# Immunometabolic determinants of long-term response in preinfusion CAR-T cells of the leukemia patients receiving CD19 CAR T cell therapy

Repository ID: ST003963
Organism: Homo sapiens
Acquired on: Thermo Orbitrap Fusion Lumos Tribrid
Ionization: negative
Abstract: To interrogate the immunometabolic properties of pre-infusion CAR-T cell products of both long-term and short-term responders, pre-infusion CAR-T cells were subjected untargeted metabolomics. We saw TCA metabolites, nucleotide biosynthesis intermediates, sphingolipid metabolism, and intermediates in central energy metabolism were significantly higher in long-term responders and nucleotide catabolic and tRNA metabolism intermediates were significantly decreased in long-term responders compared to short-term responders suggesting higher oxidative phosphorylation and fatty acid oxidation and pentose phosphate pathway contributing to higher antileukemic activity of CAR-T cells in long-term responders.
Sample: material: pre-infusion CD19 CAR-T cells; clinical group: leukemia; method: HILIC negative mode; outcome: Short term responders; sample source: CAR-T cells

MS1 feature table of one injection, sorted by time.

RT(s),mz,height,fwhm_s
373,141.0221,6.7e4,8
373,175.0248,6.5e4,3
373,336.9644,6.0e4,9
373,396.9309,4.5e4,8
373,434.8614,3.0e4,6
373,280.9787,2.9e4,9
373,286.9509,2.9e4,11
373,194.9399,2.7e4,9
373,254.9610,2.0e5,9
373,314.9282,1.6e5,9
373,276.9429,7.7e4,9
373,374.8946,5.4e4,9
373,414.8874,2.8e4,6
373,112.9893,2.7e4,19
373,334.9019,2.6e4,9
374,187.0977,8.7e4,11
374,143.9914,8.4e4,12
374,328.9589,4.8e4,10
374,230.9163,3.9e4,14
374,116.9725,2.4e5,16
374,338.9641,4.1e4,9
374,157.0118,3.9e4,5
375,215.0326,1.7e5,13
375,141.0199,7.0e4,9
375,358.9462,6.2e4,7
375,141.0234,5.7e4,10
375,217.0295,5.3e4,12
375,278.0005,4.5e4,16
375,418.9131,3.9e4,8
375,254.9065,3.7e4,10
375,293.8910,3.6e4,23
375,358.8921,3.5e4,6
375,197.9636,3.2e4,7
375,178.9838,2.7e4,13
375,334.8475,2.6e4,6
375,116.0353,2.1e5,6
375,223.0200,2.0e5,9
375,305.0232,1.5e5,6
375,118.9695,8.0e4,16
375,236.9528,6.5e4,9
375,387.0264,6.3e4,5
375,334.9385,5.4e4,9
375,212.0902,4.5e4,10
375,170.0070,3.6e4,5
375,214.0155,2.9e4,7
375,132.9675,2.8e4,4
376,310.9022,9.8e4,15
376,156.9909,9.1e4,9
376,132.0125,5.5e4,15
377,99.0087,8.8e4,2
377,200.9855,2.3e5,3
377,307.0324,1.8e5,2
377,202.9819,7.1e4,3
377,258.9436,4.7e4,3
377,285.9625,4.7e4,2
377,424.9591,4.6e4,2
377,241.0033,4.3e4,5
377,232.0379,3.3e4,6
377,202.1152,2.6e4,4
378,179.0032,2.5e5,6
378,115.0402,2.4e5,7
378,475.0580,2.1e5,3
378,367.0007,1.9e5,3
378,143.0264,1.9e5,4
378,116.0256,1.7e5,3
378,323.0369,1.2e5,3
378,394.0198,1.1e5,3
378,325.0161,1.0e5,3
378,511.0344,9.0e4,2
378,533.0165,8.5e4,3
378,181.0003,8.3e4,6
378,308.0360,8.0e4,3
378,619.0918,7.5e4,3
378,597.1098,6.7e4,2
378,372.0380,6.1e4,3
378,295.0097,6.0e4,3
378,368.9978,5.9e4,4
378,228.0042,5.9e4,4
378,325.0342,3.7e4,5
378,641.0745,3.4e4,2
378,538.0536,3.0e4,2
378,409.1121,2.2e5,3
378,264.0718,1.6e5,4
378,431.0940,7.9e4,3
378,286.0539,5.7e4,3
378,134.8948,5.6e4,4
378,133.0520,3.1e4,33
379,128.0354,3.0e5,5
379,220.9698,1.2e5,4
379,118.0258,1.2e5,3
379,261.0530,1.0e5,4
379,281.0521,4.5e4,3
379,350.0558,4.2e4,2
379,671.1012,3.0e4,2
379,290.0038,3.1e5,6
379,483.1022,2.4e5,5
379,76.0484,1.7e5,5
379,338.0643,6.7e4,5
379,120.7076,6.3e4,2
379,424.0465,5.6e4,5
379,121.3827,5.6e4,5
379,202.8091,5.3e4,9
379,101.0214,4.5e4,6
379,75.0421,4.4e4,4
379,563.0430,3.7e4,4
379,649.1195,3.5e4,2
380,202.0539,9.0e4,5
380,202.0423,8.9e4,4
380,149.0642,4.2e4,4
380,119.6236,3.2e4,3
381,505.0843,1.5e5,5
381,99.0088,9.0e4,7
381,397.0271,8.7e4,5
381,133.0602,8.5e4,5
381,316.0824,7.1e4,4
381,294.1004,6.9e4,4
381,355.0424,4.3e4,4
381,127.0513,2.6e4,57
381,513.1282,2.9e5,3
381,535.1104,2.1e5,4
381,202.4735,1.4e5,5
381,105.0743,1.2e5,5
381,330.1111,1.2e5,5
381,202.0474,1.2e5,4
381,87.0637,1.1e5,4
381,201.6834,1.1e5,6
381,201.0710,9.3e4,7
381,229.0479,7.9e4,4
381,324.1276,7.9e4,2
381,151.3258,7.6e4,3
381,258.0303,6.8e4,6
381,233.0085,6.5e4,7
381,211.0260,6.5e4,3
381,201.3524,5.7e4,6
381,150.8152,5.7e4,4
381,679.1448,4.5e4,3
381,385.0687,4.5e4,5
381,593.0702,4.1e4,2
381,701.1267,4.0e4,3
381,250.9959,3.7e4,5
381,352.0929,3.6e4,10
381,512.1240,3.5e4,3
381,167.0361,3.1e4,26
381,151.5426,2.9e4,4
382,543.1549,2.8e5,3
382,202.0931,2.7e5,9
382,161.0456,2.3e5,5
382,231.0113,2.3e5,5
382,565.1370,2.0e5,3
382,368.0912,1.7e5,3
382,209.0291,1.7e5,4
382,346.1094,1.6e5,4
382,233.0738,1.5e5,5
382,172.0494,1.4e5,4
382,202.0994,1.4e5,8
382,382.1190,1.3e5,4
382,333.1498,1.3e5,3
382,360.1371,1.1e5,3
382,320.0300,1.0e5,4
382,427.0533,9.8e4,4
382,236.0482,9.1e4,5
382,178.2914,5.8e4,7
382,709.1720,5.7e4,4
382,257.0194,5.2e4,5
382,548.1352,4.1e4,4
382,189.0262,3.4e4,4
382,263.9499,2.8e4,8
382,371.1363,2.7e4,2
382,202.0963,1.7e5,6
382,368.1561,1.3e5,8
382,355.1319,1.0e5,3
382,578.1614,4.2e4,3
382,542.1517,3.7e4,2
382,739.1978,3.6e4,2
382,143.0462,3.5e4,9
382,429.0504,3.2e4,2
382,284.0458,2.9e4,5
383,731.1541,4.2e4,3
383,254.0521,3.5e4,4
383,236.1056,2.7e4,8
383,116.9725,1.4e5,3
383,451.0977,7.1e4,3
383,421.0716,5.5e4,4
383,533.1008,3.3e4,3
383,341.9664,3.0e4,3
384,127.0013,1.2e5,8
384,295.0645,9.9e4,5
384,419.0622,8.8e4,4
384,194.9889,6.2e4,12
385,116.9286,2.8e5,9
385,111.0200,2.8e5,7
385,337.0589,2.5e5,4
385,87.0088,2.4e5,2
385,307.0324,1.3e5,5
385,267.0654,4.8e4,7
385,389.0352,4.8e4,4
385,313.0146,3.9e4,4
385,501.0650,3.2e4,3
385,440.9493,2.9e4,4
385,305.0231,2.9e5,5
385,387.0261,1.5e5,5
385,370.8687,5.7e4,8
385,94.0298,5.2e4,83
385,469.0291,4.9e4,5
385,114.9358,3.2e4,4
385,362.9816,2.8e4,4
385,124.0040,2.7e4,10
385,268.9012,2.7e4,6
385,290.8833,2.6e4,4
386,358.9460,6.3e4,5
386,396.9310,3.4e4,5
386,143.9914,7.1e4,8
387,116.9725,1.9e5,6
387,118.9696,7.2e4,7
387,292.9458,5.4e4,6
387,336.9643,4.3e4,5
387,221.0039,3.7e4,4
387,280.9786,3.4e4,5
387,199.0227,3.1e4,20
387,257.0280,2.8e4,5
387,100.0041,1.9e5,11
387,256.9610,1.5e5,7
387,202.0579,1.5e5,2
387,292.8914,1.4e5,9
387,91.0302,1.2e5,4
387,250.9815,1.2e5,6
387,314.9280,1.1e5,5
387,119.9471,6.5e4,6
387,276.9429,6.0e4,6
387,418.9130,3.9e4,5
387,92.9280,3.8e4,7
387,121.9441,3.1e4,5
387,287.9114,2.9e4,5
387,338.9637,2.7e4,5
387,358.8918,2.7e4,4
387,254.9064,2.7e4,6
388,115.0401,2.6e5,7
388,72.9931,2.3e5,2
388,286.9118,1.8e5,5
388,254.9609,1.4e5,6
388,235.9535,1.2e5,4
388,350.0833,8.2e4,5
388,310.9021,7.9e4,6
388,313.9310,6.0e4,5
388,334.9384,4.9e4,6
388,336.9099,4.9e4,5
388,236.9529,4.7e4,6
388,278.0005,4.4e4,5
388,360.0425,4.4e4,4
388,209.9340,4.3e4,6
388,395.1437,4.2e4,3
388,374.8945,4.2e4,5
388,432.0866,3.3e4,5
388,94.9251,3.2e4,6
388,299.0063,2.8e4,6
388,124.0768,2.8e4,11
388,156.9907,2.3e5,2
388,210.9313,1.7e5,6
388,244.0357,1.5e5,5
388,271.0546,1.3e5,5
388,173.9575,8.2e4,7
388,233.9242,7.3e4,7
388,288.9088,6.7e4,6
388,234.9216,4.9e4,7
388,208.0589,4.4e4,5
388,168.0667,3.9e4,10
388,278.9974,3.2e4,6
388,124.0041,3.0e4,25
388,293.8909,2.8e4,7
388,194.9399,2.6e4,6
389,154.9474,1.9e5,7
389,174.9547,5.5e4,7
389,142.0873,5.4e4,9
389,252.9785,5.1e4,6
389,215.0325,3.9e4,4
389,87.0088,2.8e5,6
389,111.0200,2.7e5,8
389,72.9931,2.4e5,2
389,102.0197,1.6e5,14
389,91.0302,1.1e5,2
389,271.0297,5.2e4,3
389,141.0236,4.8e4,4
389,241.0033,4.5e4,3
390,165.0339,2.1e5,7
390,98.0248,1.7e5,16
390,320.9973,7.6e4,3
390,87.0200,7.3e4,7
390,175.0248,5.6e4,3
390,418.9742,4.7e4,2
390,133.0143,4.4e4,4
390,287.0288,3.5e4,3
390,260.0097,3.3e4,2
390,178.9838,2.9e4,8
390,197.9940,2.8e4,7
390,198.9909,2.7e4,6
390,284.0541,1.7e5,5
390,189.0267,1.4e5,7
390,163.0612,1.4e5,3
390,256.9774,6.1e4,6
390,148.0439,5.1e4,5
390,287.0035,4.5e4,9
390,382.0311,2.8e4,6
390,368.9120,2.6e4,3
391,241.0929,9.8e4,3
391,280.9971,2.7e4,8
391,156.9817,2.2e5,4
391,268.1302,5.1e4,3
391,197.0934,4.6e4,9
391,728.8805,3.9e4,7
392,238.9939,2.0e5,10
392,630.9026,8.3e4,7
392,246.0207,2.7e4,7
393,534.9238,3.6e4,8
393,202.0611,3.1e5,6
393,134.9436,2.2e5,5
393,328.9004,1.4e5,6
393,202.4758,1.1e5,4
393,201.6856,1.0e5,8
393,202.0995,9.2e4,10
393,143.9705,7.5e4,5
393,157.2618,5.8e4,5
393,156.7211,5.7e4,5
393,524.8545,5.2e4,7
393,187.0015,5.1e4,6
393,622.8322,4.6e4,6
393,230.9231,4.2e4,4
393,748.8504,3.7e4,3
393,526.8528,3.6e4,8
393,89.8135,3.6e4,5
393,97.9772,3.3e4,4
393,355.9195,3.1e4,7
393,340.9268,2.7e4,4
394,744.8537,2.8e5,4
394,338.9290,1.0e5,4
394,454.9188,8.8e4,4
394,202.0444,8.3e4,2
394,436.9061,6.5e4,4
394,552.8962,6.5e4,4
394,356.9411,6.5e4,4
394,428.8753,6.4e4,6
394,436.9463,5.9e4,9
394,185.9810,4.7e4,5
394,632.9011,3.4e4,7
394,240.9520,3.1e4,4
394,434.9479,2.8e5,8
394,532.9249,1.3e5,8
394,172.9857,1.3e5,6
394,350.9292,1.1e5,4
394,426.8774,9.6e4,6
394,202.0554,9.5e4,10
394,330.8982,7.8e4,5
394,650.8740,5.7e4,4
394,348.9138,4.9e4,3
394,448.9072,4.5e4,3
394,214.9964,4.1e4,8
394,624.8299,3.6e4,7
394,310.9575,3.0e4,4
394,110.0360,2.9e4,20
395,210.9624,1.0e5,7
396,116.0254,1.9e5,3
396,216.9941,2.8e4,8
396,122.0248,9.6e4,142
396,223.0274,4.2e4,4
396,222.0299,4.2e4,3
396,323.0442,4.1e4,3
396,120.0166,3.5e4,20
396,202.4716,3.0e4,6
397,159.9653,1.3e5,10
397,163.0611,7.4e4,3
397,155.0828,4.5e4,3
397,280.9971,3.1e4,4
397,435.9515,2.7e4,9
398,87.0200,4.2e4,6
398,368.9121,3.8e4,6
398,466.8894,3.6e4,4
398,111.0201,2.7e5,2
398,87.0088,2.6e5,16
398,406.8679,3.2e4,5
398,295.0647,2.6e4,3
399,99.0088,9.6e4,22
399,162.9400,9.2e4,5
399,114.9363,4.7e4,6
399,91.0302,1.2e5,14
399,270.9350,6.7e4,8
399,418.9744,4.5e4,8
400,390.8943,3.3e4,8
401,236.9713,3.0e4,13
401,111.0201,2.7e5,5
401,75.0106,4.0e4,8
401,112.9880,3.1e4,9
402,278.0005,5.4e4,15
402,236.9528,5.1e4,8
402,114.9363,4.1e4,4
402,252.9787,3.8e4,10
402,271.0547,6.2e4,16
402,412.9048,2.8e4,7
403,217.0029,2.1e5,15
403,256.9610,1.5e5,10
403,250.9816,1.0e5,11
403,232.9752,9.8e4,21
